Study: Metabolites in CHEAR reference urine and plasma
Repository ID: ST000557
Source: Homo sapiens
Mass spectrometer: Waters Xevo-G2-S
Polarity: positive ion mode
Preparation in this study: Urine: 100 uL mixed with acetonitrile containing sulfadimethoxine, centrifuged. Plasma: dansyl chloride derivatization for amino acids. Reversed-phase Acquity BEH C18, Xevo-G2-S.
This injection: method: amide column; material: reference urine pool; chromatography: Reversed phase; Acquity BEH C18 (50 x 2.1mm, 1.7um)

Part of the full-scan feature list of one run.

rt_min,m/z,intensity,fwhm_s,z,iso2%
6.10,189.178,4.9e2,6,-,-
6.10,400.162,4.8e2,8,-,-
6.10,388.244,4.8e2,16,-,-
6.10,74.097,4.6e2,37,-,-
6.10,105.953,4.6e2,24,-,-
6.10,358.957,4.5e2,11,-,-
6.10,556.271,3.9e2,9,-,-
6.10,305.158,3.2e2,12,-,-
6.10,418.035,2.7e2,16,-,-
6.10,475.008,2.5e2,6,-,-
6.12,123.054,9.0e2,30,-,-
6.12,197.141,5.4e2,9,-,-
6.12,200.088,4.9e2,5,-,-
6.12,132.070,4.3e2,8,-,-
6.12,189.159,3.8e2,9,-,-
6.12,711.063,3.2e2,20,-,-
6.12,409.169,2.7e2,6,-,-
6.13,459.048,1.1e3,10,-,-
6.13,121.074,8.2e2,11,-,-
6.13,144.101,7.7e2,36,-,-
6.13,239.146,5.8e2,11,-,-
6.13,634.456,5.3e2,8,-,-
6.13,475.029,5.1e2,7,-,-
6.13,490.991,3.4e2,9,-,-
6.13,222.111,2.9e2,7,-,-
6.15,204.135,1.5e3,13,-,-
6.15,353.117,9.6e2,25,-,-
6.15,171.149,7.9e2,19,-,-
6.15,157.061,7.2e2,21,-,-
6.15,239.142,6.1e2,13,-,-
6.15,320.173,4.6e2,13,-,-
6.15,124.090,3.4e2,19,-,-
6.15,124.083,2.8e2,8,-,-
6.15,205.131,2.0e2,7,-,-
6.17,713.091,7.2e2,8,-,-
6.17,204.122,5.5e2,7,-,-
6.17,678.490,5.4e2,30,-,-
6.17,263.119,5.2e2,7,-,-
6.17,291.144,5.0e2,4,-,-
6.17,712.089,4.6e2,12,-,-
6.17,305.136,4.2e2,7,-,-
6.17,162.117,4.2e2,6,-,-
6.18,121.065,1.2e3,6,-,-
6.18,224.129,1.0e3,26,-,-
6.18,103.958,8.7e2,24,-,-
6.18,116.049,8.4e2,8,-,-
6.18,140.011,8.1e2,38,-,-
6.18,399.146,7.6e2,10,-,-
6.18,469.210,5.5e2,8,-,-
6.18,409.184,5.1e2,18,-,-
6.18,162.112,4.7e2,27,-,-
6.20,146.982,1.3e3,6,-,-
6.20,337.169,7.2e2,8,-,-
6.20,109.081,3.3e2,11,-,-
6.22,360.973,1.5e3,19,-,-
6.22,291.894,7.9e2,4,-,-
6.22,432.281,7.7e2,20,-,-
6.22,1022.370,5.3e2,14,-,-
6.22,275.154,3.6e2,9,-,-
6.22,290.024,3.6e2,19,-,-
6.22,344.217,3.3e2,9,-,-
6.22,634.476,2.6e2,7,-,-
6.24,110.077,6.4e2,8,-,-
6.24,293.176,6.1e2,11,-,-
6.24,271.105,3.7e2,16,-,-
6.24,125.987,3.3e2,17,-,-
6.26,128.074,6.5e2,9,-,-
6.26,305.150,5.9e2,10,-,-
6.26,678.473,4.7e2,42,-,-
6.26,239.156,4.6e2,13,-,-
6.26,283.171,3.9e2,9,-,-
6.26,253.077,3.9e2,11,-,-
6.26,502.374,3.8e2,36,-,-
6.26,242.287,3.0e2,9,-,-
6.27,210.083,9.2e2,8,-,-
6.27,145.098,8.8e2,8,-,-
6.27,239.151,5.5e2,9,-,-
6.27,293.160,4.9e2,5,-,-
6.27,290.142,4.2e2,14,-,-
6.27,133.065,3.7e2,10,-,-
6.27,297.057,3.4e2,8,-,-
6.27,261.152,3.2e2,7,-,-
6.29,274.049,6.8e2,7,-,-
6.29,229.128,3.6e2,5,-,-
6.29,234.967,3.2e2,5,-,-
6.29,325.079,3.1e2,5,-,-
6.29,476.318,2.7e2,8,-,-
6.29,178.056,2.3e2,6,-,-
6.29,1053.398,2.3e2,10,-,-
6.31,182.985,1.1e3,8,-,-
6.31,307.160,8.8e2,9,-,-
6.31,128.066,5.9e2,12,-,-
6.31,146.082,5.5e2,16,-,-
6.31,172.105,5.3e2,13,-,-
6.31,275.158,3.9e2,11,-,-
6.31,378.994,3.2e2,8,-,-
6.31,363.038,2.6e2,8,-,-
6.32,114.059,1.6e3,7,-,-
6.32,476.301,4.6e2,17,-,-
6.32,1022.345,3.8e2,10,-,-
6.32,225.125,3.4e2,8,-,-
6.34,249.096,1.5e3,10,-,-
6.34,110.020,7.3e2,76,-,-
6.34,198.087,6.6e2,11,-,-
6.34,170.066,5.1e2,13,-,-
6.34,194.115,3.7e2,11,-,-
6.34,362.978,3.6e2,10,-,-
6.34,141.967,2.7e2,10,-,-
6.36,291.905,1.1e3,9,-,-
6.36,144.105,7.1e2,22,-,-
6.36,234.958,6.5e2,11,-,-
6.36,415.065,5.6e2,9,-,-
6.36,200.101,4.2e2,15,-,-
6.36,141.955,4.1e2,14,-,-
6.36,297.048,3.9e2,7,-,-
6.36,262.144,3.9e2,12,-,-
6.36,181.108,3.5e2,7,-,-
6.36,149.062,3.2e2,16,-,-
6.36,229.140,2.8e2,9,-,-
6.37,283.176,6.6e2,35,-,-
6.37,116.048,5.6e2,12,-,-
6.37,300.201,4.6e2,7,-,-
6.37,388.267,4.0e2,10,-,-
6.37,162.116,3.9e2,9,-,-
6.37,95.059,2.9e2,11,-,-
6.37,105.951,2.2e2,7,-,-
6.39,274.053,6.4e2,40,-,-
6.39,711.098,5.6e2,8,-,-
6.39,130.086,4.1e2,13,-,-
6.39,280.094,3.2e2,5,-,-
6.41,118.086,1.5e3,66,-,-
6.41,353.123,1.2e3,25,-,-
6.41,417.217,9.2e2,10,-,-
6.41,224.127,7.6e2,10,-,-
6.41,171.087,4.9e2,9,-,-
6.41,767.166,4.7e2,23,-,-
6.41,86.095,4.4e2,11,-,-
6.41,291.144,4.3e2,8,-,-
6.41,195.123,4.2e2,7,-,-
6.41,655.016,3.6e2,5,-,-
6.41,187.068,2.5e2,6,-,-
6.41,344.211,2.2e2,5,-,-
6.43,157.067,5.9e2,4,-,-
6.43,487.225,5.3e2,13,-,-
6.43,425.294,4.1e2,22,-,-
6.43,167.012,3.7e2,14,-,-
6.43,171.099,3.4e2,6,-,-
6.43,204.090,3.1e2,12,-,-
6.43,502.386,3.1e2,9,-,-
6.43,361.980,2.7e2,6,-,-
6.44,325.172,9.1e2,8,-,-
6.44,138.055,7.5e2,14,-,-
6.44,388.257,7.1e2,10,-,-
6.44,174.090,6.8e2,25,-,-
6.44,439.186,3.9e2,7,-,-
6.46,105.954,5.1e2,14,-,-
6.46,476.301,4.7e2,11,-,-
6.46,222.115,4.3e2,12,-,-
6.46,141.065,3.3e2,16,-,-
6.46,388.226,2.1e2,5,-,-
6.46,911.265,1.7e2,7,-,-
6.48,417.042,1.5e3,43,-,-
6.48,225.127,7.7e2,14,-,-
6.48,546.407,6.2e2,19,-,-
6.48,463.167,5.8e2,6,-,-
6.48,342.159,5.2e2,5,-,-
6.48,162.111,4.3e2,17,-,-
6.48,307.156,3.5e2,17,-,-
6.48,527.057,3.3e2,8,-,-
6.48,911.223,3.2e2,11,-,-
6.48,417.229,3.2e2,7,-,-
6.48,722.517,3.0e2,11,-,-
6.48,347.166,2.6e2,10,-,-
6.49,331.151,1.4e3,8,-,-
6.49,273.134,6.9e2,9,-,-
6.49,476.314,4.5e2,8,-,-
6.49,556.264,3.6e2,8,-,-
6.49,461.061,3.4e2,17,-,-
6.51,234.947,1.1e3,16,-,-
6.51,116.056,8.8e2,16,-,-
6.51,218.151,8.2e2,11,-,-
6.51,172.121,7.7e2,10,-,-
6.51,182.976,6.2e2,14,-,-
6.51,416.050,5.9e2,24,-,-
6.51,432.273,5.9e2,9,-,-
6.51,634.460,4.8e2,26,1,-
6.51,458.348,3.6e2,9,-,-
6.51,409.172,3.2e2,16,-,-
6.51,236.954,3.2e2,8,-,-
6.51,193.938,3.1e2,7,-,-
6.51,407.120,2.8e2,9,-,-
6.51,344.240,2.5e2,8,-,-
6.51,546.381,2.1e2,7,-,-
6.53,273.148,1.5e3,9,-,-
6.53,123.057,9.8e2,6,-,-
6.53,102.034,8.2e2,4,-,-
6.53,527.090,6.6e2,9,-,-
6.53,353.135,6.5e2,4,-,-
6.53,140.009,6.3e2,13,-,-
6.53,103.960,4.8e2,10,-,-
